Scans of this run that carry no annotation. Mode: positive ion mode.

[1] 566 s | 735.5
m/z 81.1  8; 99.0  9; 169.6  8; 258.9  7; 284.9  8; 294.9  7; 297.0  9; 310.8  9; 312.0  9; 381.3  100; 382.3  11; 384.8  8; 547.3  7; 582.5  9; 683.1  9; 702.8  7; 735.3  8; 735.6  8.

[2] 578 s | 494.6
m/z 151.6  7; 156.1  6; 157.1  7; 159.0  13; 177.0  7; 189.8  8; 198.0  7; 220.9  6; 227.0  14; 294.9  6; 310.9  6; 378.8  6; 386.2  7; 413.4  8; 477.6  6; 485.8  6; 494.6  100; 494.7  6.

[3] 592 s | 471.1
m/z 115.8  6; 116.1  10; 128.1  5; 151.0  5; 172.1  23; 175.0  4; 219.0  5; 253.9  5; 286.0  15; 288.0  4; 314.1  5; 338.7  4; 339.0  5; 402.2  4; 434.8  5; 469.4  5; 471.1  100; 471.3  10.

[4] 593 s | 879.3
m/z 116.1  7; 121.0  11; 144.0  9; 172.1  9; 173.1  12; 270.0  8; 271.0  14; 271.0  8; 332.1  12; 407.5  7; 471.1  100; 471.7  8; 472.1  28; 473.1  68; 474.1  20; 788.4  7; 811.7  9; 820.2  7.

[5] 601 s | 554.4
m/z 118.0  5; 226.9  6; 255.9  5; 288.2  7; 323.8  6; 391.2  5; 417.2  6; 442.0  6; 442.3  7; 451.4  5; 463.9  5; 507.3  5; 529.0  5; 543.4  6; 543.9  6; 551.9  16; 552.4  17; 554.4  100.

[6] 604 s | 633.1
m/z 127.7  10; 135.0  10; 159.0  12; 164.4  11; 226.9  24; 281.0  11; 294.9  32; 347.2  9; 362.9  37; 408.3  10; 430.9  20; 498.9  13; 532.3  11; 532.4  10; 532.9  17; 631.4  20; 633.1  100; 633.4  25.

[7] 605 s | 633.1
m/z 159.0  8; 226.9  10; 227.0  38; 228.0  8; 294.9  11; 329.2  8; 330.2  8; 362.9  19; 430.9  21; 432.0  7; 499.9  9; 566.9  7; 567.9  8; 598.9  9; 631.4  14; 631.5  10; 633.2  100; 633.4  13.

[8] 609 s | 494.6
m/z 159.0  17; 227.0  29; 242.3  8; 247.1  8; 270.3  8; 271.3  7; 276.7  8; 314.9  7; 318.8  7; 339.1  9; 360.5  9; 362.9  9; 388.3  7; 394.3  7; 404.6  8; 412.3  7; 494.6  100; 494.6  8.

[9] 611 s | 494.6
m/z 47.5  5; 64.3  5; 124.0  8; 135.0  5; 159.0  6; 227.0  10; 255.2  5; 294.9  5; 328.7  6; 382.3  5; 383.3  5; 399.8  5; 448.4  5; 462.7  5; 483.9  5; 492.3  8; 492.8  7; 494.6  100.

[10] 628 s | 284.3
m/z 59.4  5; 101.9  6; 127.6  5; 146.1  11; 187.2  6; 194.9  5; 195.3  6; 224.1  6; 228.5  7; 238.9  7; 256.9  6; 266.3  6; 279.9  8; 284.3  7; 284.3  100; 284.3  19.

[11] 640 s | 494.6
m/z 100.1  6; 159.0  8; 227.0  22; 256.0  7; 271.0  7; 290.1  7; 293.0  6; 330.8  6; 354.1  7; 359.3  6; 362.9  6; 380.8  6; 453.1  6; 490.3  6; 492.3  6; 494.2  6; 494.6  100; 494.6  6.

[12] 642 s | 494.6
m/z 59.2  8; 91.0  8; 115.3  7; 166.3  7; 200.4  9; 221.9  7; 227.0  16; 268.3  8; 270.3  8; 294.9  7; 329.3  9; 339.2  8; 349.2  7; 397.5  8; 425.4  7; 492.3  8; 494.2  10; 494.6  100.

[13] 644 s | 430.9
m/z 62.4  7; 74.1  11; 96.4  7; 137.2  9; 159.0  22; 174.2  8; 184.9  7; 227.0  100; 245.0  7; 294.9  23; 329.2  7; 335.1  7; 362.9  11; 364.9  8; 365.1  8; 387.0  7; 429.2  7; 429.3  7.

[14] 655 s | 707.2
m/z 114.5  8; 159.0  10; 163.9  8; 227.0  16; 229.0  8; 245.0  7; 329.3  7; 343.3  8; 357.1  8; 362.9  11; 378.9  10; 430.9  15; 432.9  9; 498.9  7; 554.0  7; 586.1  10; 601.5  9; 707.2  100.

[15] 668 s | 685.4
m/z 140.1  5; 172.1  4; 176.0  4; 231.2  5; 258.7  4; 287.1  4; 320.9  4; 336.9  4; 447.9  4; 484.1  5; 550.2  4; 572.8  5; 598.9  7; 650.9  5; 671.7  4; 683.4  4; 685.4  100; 685.6  4.

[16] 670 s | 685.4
m/z 193.3  5; 227.0  5; 257.2  5; 263.1  6; 266.0  5; 329.2  6; 360.0  5; 362.9  6; 477.0  6; 481.9  5; 522.2  6; 535.0  5; 548.9  6; 620.4  6; 627.7  7; 671.2  5; 682.6  9; 685.4  100.

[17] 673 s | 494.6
m/z 91.0  6; 159.0  8; 172.1  5; 218.9  7; 227.0  10; 242.3  6; 243.3  6; 294.9  6; 331.2  8; 362.9  9; 388.0  5; 455.3  5; 460.3  6; 492.3  6; 492.8  8; 494.3  6; 494.4  5; 494.6  100.

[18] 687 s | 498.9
m/z 75.2  8; 159.0  28; 160.0  7; 227.0  100; 235.1  7; 293.1  8; 294.0  8; 294.9  29; 314.8  10; 361.8  9; 362.9  24; 363.9  10; 365.4  8; 430.9  8; 456.3  7; 495.6  17; 496.3  8; 496.6  14.

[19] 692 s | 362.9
m/z 66.9  8; 70.6  8; 128.1  6; 131.6  8; 143.2  10; 146.0  8; 151.1  7; 159.0  79; 205.8  7; 226.5  8; 227.0  100; 292.1  7; 294.9  14; 295.1  7; 338.1  6; 361.2  7; 363.2  14; 363.2  16.

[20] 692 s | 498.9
m/z 91.0  11; 147.9  11; 159.0  32; 195.9  10; 227.0  100; 227.0  18; 228.0  18; 229.0  14; 285.1  9; 294.9  23; 297.1  9; 362.9  24; 363.9  8; 388.9  8; 430.9  13; 495.6  24; 496.6  10; 496.8  19.

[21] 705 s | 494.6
m/z 214.0  6; 221.0  8; 227.0  28; 249.1  5; 270.3  6; 293.0  5; 294.9  10; 298.2  5; 344.0  5; 361.2  5; 362.9  8; 368.3  5; 393.8  6; 403.1  5; 444.9  5; 463.2  5; 492.3  5; 494.6  100.

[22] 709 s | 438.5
m/z 135.7  6; 213.1  6; 214.3  10; 237.1  7; 255.5  8; 299.5  7; 303.0  6; 322.8  8; 381.1  7; 398.1  7; 401.3  7; 435.4  7; 436.2  9; 436.4  6; 438.3  13; 438.3  7; 438.5  100; 438.8  7.

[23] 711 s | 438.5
m/z 159.0  5; 205.0  5; 225.3  5; 227.0  6; 243.9  9; 275.3  5; 283.5  7; 294.9  6; 302.0  6; 313.5  6; 371.2  8; 380.3  7; 389.2  6; 413.1  5; 431.3  5; 438.2  5; 438.2  6; 438.5  100.

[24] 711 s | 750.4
m/z 159.0  10; 227.0  17; 231.1  8; 271.0  14; 291.3  12; 366.9  9; 474.9  19; 650.5  8; 653.3  12; 693.3  13; 697.4  10; 706.1  9; 709.4  100; 710.4  36; 711.4  51; 712.4  30; 713.4  9; 750.5  10.

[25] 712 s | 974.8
m/z 119.9  8; 135.0  10; 215.0  9; 227.0  100; 247.9  9; 294.9  20; 328.2  9; 362.9  44; 365.0  9; 430.9  18; 498.9  10; 566.9  10; 634.9  14; 669.2  10; 702.9  33; 770.8  20; 838.8  17; 974.8  12.

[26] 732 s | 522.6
m/z 135.0  8; 141.2  9; 159.0  9; 266.0  13; 276.9  11; 298.4  13; 311.6  12; 381.7  8; 384.2  10; 390.0  9; 453.2  9; 455.3  8; 456.3  10; 505.9  9; 519.4  9; 520.3  9; 520.6  20; 522.6  100.

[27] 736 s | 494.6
m/z 62.4  5; 66.1  5; 91.6  6; 159.0  9; 187.1  6; 227.0  26; 229.5  5; 270.3  7; 294.9  8; 425.1  6; 430.9  7; 453.3  6; 491.3  6; 492.3  6; 492.9  8; 494.3  7; 494.6  100; 494.8  7.

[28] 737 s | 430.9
m/z 46.1  6; 83.4  5; 95.3  6; 159.0  28; 160.0  5; 161.0  5; 175.0  5; 187.3  5; 221.9  6; 226.8  4; 227.0  100; 294.9  15; 332.3  6; 360.2  4; 362.9  11; 428.3  6; 429.3  7; 429.3  5.

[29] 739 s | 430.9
m/z 56.9  5; 85.3  7; 91.0  6; 108.6  5; 145.3  6; 154.7  5; 159.0  48; 161.0  6; 184.9  6; 223.7  6; 226.3  5; 226.9  6; 227.0  100; 228.0  11; 294.9  25; 295.2  6; 311.3  8; 362.9  8.

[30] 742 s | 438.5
m/z 74.2  6; 80.0  6; 142.5  8; 143.1  5; 214.3  5; 219.9  5; 237.8  5; 272.3  5; 298.4  7; 317.5  5; 321.2  5; 364.4  6; 371.2  6; 433.4  5; 436.8  5; 438.3  5; 438.5  100; 438.8  5.

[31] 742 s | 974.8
m/z 159.0  34; 227.0  100; 294.9  24; 362.9  41; 430.9  11; 498.9  30; 516.0  10; 566.9  25; 567.9  10; 634.9  39; 702.9  18; 703.8  15; 757.5  10; 770.9  25; 771.8  16; 773.2  10; 838.8  16; 906.8  18.

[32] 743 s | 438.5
m/z 65.9  6; 173.1  5; 197.7  5; 219.1  7; 243.3  7; 243.9  6; 251.6  6; 268.6  6; 301.0  6; 302.8  7; 325.4  5; 371.2  11; 379.2  7; 395.2  7; 438.2  5; 438.3  7; 438.5  100; 438.7  7.

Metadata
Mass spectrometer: maXis
Preparation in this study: Compounds in DMSO at 10 mM, pooled from plate wells, analysed by LC-MS/MS on a maXis qTOF.
Material: pooled drug library compounds in DMSO
Run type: standard
Extract: DMSO
Study: FDA(Selleckchemicals) NIHcollectionIandII
Accession: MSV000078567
